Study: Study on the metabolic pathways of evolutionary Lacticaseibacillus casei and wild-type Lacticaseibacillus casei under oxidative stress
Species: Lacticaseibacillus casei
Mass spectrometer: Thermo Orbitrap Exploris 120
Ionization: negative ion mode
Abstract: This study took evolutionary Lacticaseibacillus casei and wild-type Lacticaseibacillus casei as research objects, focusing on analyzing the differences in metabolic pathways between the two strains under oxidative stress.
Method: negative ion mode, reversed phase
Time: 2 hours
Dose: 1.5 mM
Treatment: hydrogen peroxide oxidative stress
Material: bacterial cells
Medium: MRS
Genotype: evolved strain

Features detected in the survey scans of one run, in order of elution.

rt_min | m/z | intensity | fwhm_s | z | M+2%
4.48 | 115.921 | 8.1e5 | 3 | - | -
4.48 | 87.009 | 3.5e6 | 14 | - | -
4.49 | 365.210 | 1.9e6 | 3 | 1 | 31
4.49 | 243.135 | 1.5e6 | 3 | 1 | -
4.49 | 101.024 | 1.2e6 | 14 | - | -
4.49 | 397.221 | 5.2e5 | 3 | 1 | -
4.50 | 112.999 | 5.7e5 | 47 | - | -
4.50 | 429.159 | 4.9e5 | 3 | 1 | 41
4.50 | 118.927 | 4.3e5 | 5 | - | -
4.51 | 98.939 | 4.6e5 | 8 | - | -
4.52 | 131.035 | 5.5e5 | 50 | - | -
4.52 | 118.927 | 5.3e5 | 1 | - | -
4.53 | 464.302 | 1.2e6 | 2 | 1 | 6
4.53 | 341.074 | 9.3e5 | 3 | 1 | 10
4.53 | 183.005 | 6.5e5 | 3 | - | -
4.53 | 283.076 | 4.3e5 | 2 | 1 | -
4.53 | 75.009 | 3.2e6 | 2 | - | -
4.53 | 115.921 | 9.9e5 | 4 | - | -
4.53 | 98.939 | 5.4e5 | 2 | - | -
4.54 | 355.272 | 7.7e5 | 2 | 1 | -
4.54 | 251.096 | 2.0e6 | 3 | 1 | 5
4.54 | 227.129 | 5.1e5 | 3 | 1 | -
4.56 | 98.939 | 5.2e5 | 1 | - | -
4.56 | 303.200 | 4.3e5 | 29 | - | -
4.56 | 327.218 | 9.7e5 | 6 | 1 | -
4.57 | 75.009 | 3.1e6 | 2 | - | -
4.58 | 115.921 | 1.1e6 | 2 | - | -
4.58 | 117.019 | 1.0e6 | 6 | - | -
4.58 | 282.114 | 8.8e5 | 2 | 1 | -
4.58 | 358.166 | 4.7e5 | 2 | 1 | -
4.59 | 75.009 | 3.0e6 | 2 | - | -
4.60 | 941.512 | 2.8e6 | 2 | 1 | 16
4.60 | 977.489 | 1.3e6 | 2 | 1 | 50
4.61 | 115.921 | 1.4e6 | 4 | - | -
4.62 | 75.009 | 3.0e6 | 1 | - | -
4.63 | 229.145 | 8.0e5 | 2 | 1 | -
4.65 | 246.981 | 3.1e6 | 3 | 1 | 4
4.65 | 231.932 | 1.2e6 | 62 | - | -
4.67 | 375.184 | 5.4e5 | 4 | 1 | -
4.68 | 303.007 | 8.3e5 | 2 | 1 | 34
4.68 | 75.009 | 2.9e6 | 2 | - | -
4.68 | 257.151 | 1.2e6 | 2 | 1 | -
4.69 | 113.024 | 6.8e5 | 4 | - | -
4.69 | 275.169 | 5.4e5 | 15 | - | -
4.69 | 957.507 | 1.9e6 | 2 | 1 | 21
4.69 | 911.502 | 1.8e6 | 2 | 1 | 18
4.69 | 117.019 | 8.8e5 | 2 | - | -
4.69 | 947.478 | 5.6e5 | 2 | 1 | 50
4.70 | 75.009 | 3.0e6 | 2 | - | -
4.71 | 101.024 | 1.2e6 | 4 | - | -
4.71 | 251.129 | 4.3e5 | 2 | - | -
4.71 | 795.455 | 1.4e6 | 2 | 1 | 16
4.71 | 228.124 | 1.3e6 | 3 | 1 | -
4.72 | 262.145 | 6.2e5 | 2 | 1 | -
4.73 | 262.109 | 6.8e5 | 3 | 1 | -
4.74 | 296.093 | 4.4e5 | 2 | - | -
4.74 | 291.135 | 4.7e5 | 3 | 1 | -
4.75 | 101.024 | 1.1e6 | 6 | - | -
4.75 | 117.019 | 8.8e5 | 3 | - | -
4.75 | 129.056 | 9.2e5 | 1 | - | -
4.75 | 578.137 | 5.1e5 | 2 | 1 | 15
4.75 | 353.233 | 4.2e5 | 3 | 1 | -
4.76 | 498.290 | 5.2e5 | 4 | 1 | -
4.76 | 75.009 | 2.9e6 | 2 | - | -
4.76 | 113.024 | 7.6e5 | 12 | - | -
4.76 | 96.970 | 6.5e5 | 24 | - | -
4.77 | 87.009 | 3.0e6 | 4 | - | -
4.78 | 88.004 | 5.8e5 | 42 | - | -
4.78 | 765.444 | 5.4e5 | 2 | 1 | -
4.78 | 394.942 | 1.8e6 | 2 | 1 | -
4.78 | 321.007 | 6.6e5 | 2 | 1 | -
4.78 | 289.070 | 5.4e5 | 3 | 1 | -
4.78 | 369.013 | 5.0e5 | 2 | - | -
4.78 | 87.009 | 3.0e6 | 1 | - | -
4.79 | 118.927 | 1.2e6 | 13 | 1 | -
4.79 | 132.924 | 5.4e5 | 16 | - | -
4.79 | 339.200 | 3.4e6 | 49 | 1 | 7
4.79 | 129.056 | 8.5e5 | 26 | - | -
4.80 | 578.137 | 4.5e5 | 2 | - | -
4.81 | 87.009 | 2.9e6 | 4 | - | -
4.81 | 275.041 | 1.5e6 | 2 | 1 | -
4.81 | 985.502 | 4.2e5 | 3 | 1 | -
4.81 | 98.939 | 1.1e6 | 17 | - | -
4.81 | 117.019 | 9.1e5 | 4 | - | -
4.82 | 337.955 | 4.8e5 | 4 | 1 | -
4.83 | 214.088 | 6.8e5 | 2 | 1 | -
4.83 | 335.958 | 5.0e5 | 4 | - | -
4.83 | 243.160 | 2.9e6 | 2 | 1 | -
4.84 | 383.303 | 7.0e5 | 2 | 1 | -
4.85 | 75.009 | 2.7e6 | 2 | - | -
4.85 | 311.223 | 2.6e6 | 5 | 1 | 4
4.86 | 193.087 | 1.1e6 | 2 | 1 | -
4.86 | 101.024 | 9.6e5 | 3 | - | -
4.87 | 180.103 | 6.5e5 | 2 | 1 | -
4.88 | 102.934 | 5.9e5 | 72 | - | -
4.88 | 148.919 | 5.3e5 | 72 | - | -
4.88 | 118.933 | 4.6e5 | 10 | - | -
4.88 | 87.009 | 2.5e6 | 1 | - | -
4.89 | 237.113 | 9.6e5 | 3 | 1 | -
4.90 | 118.927 | 1.4e6 | 8 | - | -
4.90 | 75.009 | 2.6e6 | 8 | - | -
4.91 | 453.286 | 1.4e6 | 2 | 1 | -
4.91 | 242.140 | 9.9e5 | 3 | - | -
4.91 | 455.242 | 4.7e5 | 51 | - | -
4.92 | 407.280 | 8.3e5 | 2 | 1 | -
4.92 | 132.924 | 6.4e5 | 3 | - | -
4.92 | 276.124 | 6.2e5 | 2 | 1 | -
4.93 | 117.019 | 9.4e5 | 14 | - | -
4.94 | 253.145 | 4.5e5 | 2 | 1 | -
4.95 | 116.921 | 5.3e5 | 6 | - | -
4.95 | 101.934 | 2.9e6 | 19 | - | -
4.95 | 132.923 | 8.2e5 | 4 | - | -
4.96 | 118.927 | 1.4e6 | 3 | - | -
4.96 | 177.092 | 1.3e6 | 2 | 1 | -
4.96 | 381.226 | 7.1e5 | 4 | - | -
4.96 | 485.283 | 1.1e6 | 42 | - | -
4.96 | 87.009 | 2.6e6 | 12 | - | -
4.96 | 437.291 | 1.1e6 | 2 | 1 | 7
4.97 | 309.174 | 1.0e6 | 9 | - | -
4.97 | 645.326 | 2.3e6 | 47 | - | -
4.97 | 309.207 | 9.1e5 | 7 | 1 | -
4.98 | 118.927 | 1.4e6 | 2 | - | -
4.98 | 349.215 | 1.4e6 | 4 | 1 | 34
4.99 | 413.164 | 8.8e5 | 4 | 1 | 20
4.99 | 461.169 | 5.5e5 | 4 | 1 | 42
4.99 | 118.933 | 5.3e5 | 4 | - | -
5.00 | 447.134 | 6.5e5 | 5 | 1 | -
5.01 | 448.307 | 4.2e5 | 2 | 1 | -
5.02 | 329.234 | 2.0e6 | 3 | 1 | -
5.03 | 101.024 | 8.8e5 | 3 | - | -
5.03 | 118.927 | 1.5e6 | 3 | - | -
5.03 | 116.922 | 4.7e5 | 2 | - | -
5.04 | 132.923 | 9.4e5 | 4 | - | -
5.05 | 116.921 | 5.9e5 | 3 | - | -
5.05 | 236.106 | 5.5e5 | 2 | - | -
5.05 | 91.004 | 1.1e6 | 4 | - | -
5.06 | 118.933 | 5.1e5 | 5 | - | -
5.07 | 118.927 | 1.6e6 | 3 | - | -
5.07 | 539.300 | 6.2e5 | 43 | - | -
5.08 | 75.009 | 2.4e6 | 2 | - | -
5.08 | 217.854 | 2.2e6 | 59 | - | -
5.08 | 469.258 | 1.1e6 | 55 | 1 | -
5.08 | 214.859 | 1.0e6 | 56 | - | -
5.11 | 101.934 | 2.9e6 | 10 | - | -
5.11 | 114.934 | 2.7e6 | 29 | - | -
5.11 | 91.004 | 1.0e6 | 5 | - | -
5.11 | 511.096 | 4.1e5 | 2 | - | -
5.12 | 75.009 | 2.4e6 | 6 | - | -
5.13 | 87.009 | 2.3e6 | 10 | - | -
5.17 | 118.933 | 5.4e5 | 3 | - | -
5.17 | 116.921 | 6.2e5 | 4 | - | -
5.18 | 327.218 | 6.0e5 | 7 | 1 | -
5.18 | 236.817 | 5.2e5 | 51 | - | -
5.19 | 101.024 | 9.5e5 | 11 | - | -
5.19 | 431.184 | 1.1e6 | 2 | 1 | -
5.19 | 793.402 | 4.3e5 | 3 | 1 | -
5.20 | 420.250 | 1.8e6 | 2 | 1 | -
5.20 | 492.181 | 5.2e5 | 2 | 1 | -
5.20 | 299.777 | 4.7e5 | 47 | - | -
5.20 | 374.245 | 4.7e5 | 2 | - | -
5.21 | 309.207 | 1.2e6 | 4 | - | -
5.21 | 345.228 | 2.2e6 | 3 | 1 | -
5.22 | 101.934 | 3.1e6 | 6 | - | -
5.22 | 291.197 | 4.8e5 | 3 | 1 | -
5.23 | 112.999 | 4.9e5 | 36 | - | -
5.24 | 75.009 | 2.0e6 | 3 | - | -
5.24 | 234.820 | 1.5e6 | 56 | - | -
5.24 | 646.330 | 7.4e5 | 46 | - | -
5.25 | 113.024 | 6.7e5 | 47 | - | -
5.25 | 129.056 | 6.6e5 | 40 | - | -
5.25 | 239.129 | 1.6e6 | 2 | 1 | -
5.25 | 118.927 | 1.6e6 | 6 | - | -
5.26 | 349.215 | 1.3e6 | 5 | 1 | 30
5.26 | 413.164 | 7.0e5 | 5 | 1 | 51
5.26 | 381.226 | 6.5e5 | 5 | 1 | -
5.26 | 91.004 | 9.6e5 | 39 | - | -
5.28 | 329.234 | 8.5e5 | 7 | - | -
5.30 | 194.082 | 8.1e5 | 2 | - | -
5.30 | 100.936 | 4.1e5 | 2 | - | -
5.31 | 87.009 | 2.2e6 | 19 | - | -
5.31 | 277.770 | 9.8e5 | 73 | - | -
5.31 | 923.506 | 5.2e5 | 59 | - | -
5.32 | 118.927 | 1.6e6 | 4 | - | -
5.32 | 199.851 | 1.3e6 | 47 | - | -
5.32 | 215.165 | 8.9e5 | 2 | 1 | -
5.32 | 118.933 | 5.9e5 | 5 | - | -
5.32 | 327.218 | 4.5e5 | 5 | - | -
5.32 | 131.035 | 4.4e5 | 26 | - | -
5.33 | 340.860 | 5.4e5 | 14 | - | -
5.33 | 98.939 | 1.8e6 | 29 | - | -
5.33 | 309.207 | 1.4e6 | 4 | - | -
5.33 | 384.161 | 6.1e5 | 12 | - | -
5.34 | 416.075 | 6.7e5 | 8 | - | -
5.34 | 368.977 | 6.5e5 | 6 | - | -
5.34 | 412.967 | 1.4e6 | 6 | 1 | -
5.34 | 279.767 | 9.4e5 | 82 | - | -
5.34 | 128.035 | 8.9e5 | 13 | - | -
5.35 | 88.004 | 5.2e5 | 52 | - | -
5.36 | 374.132 | 1.5e6 | 9 | 1 | 34
5.36 | 192.929 | 1.2e6 | 77 | - | -
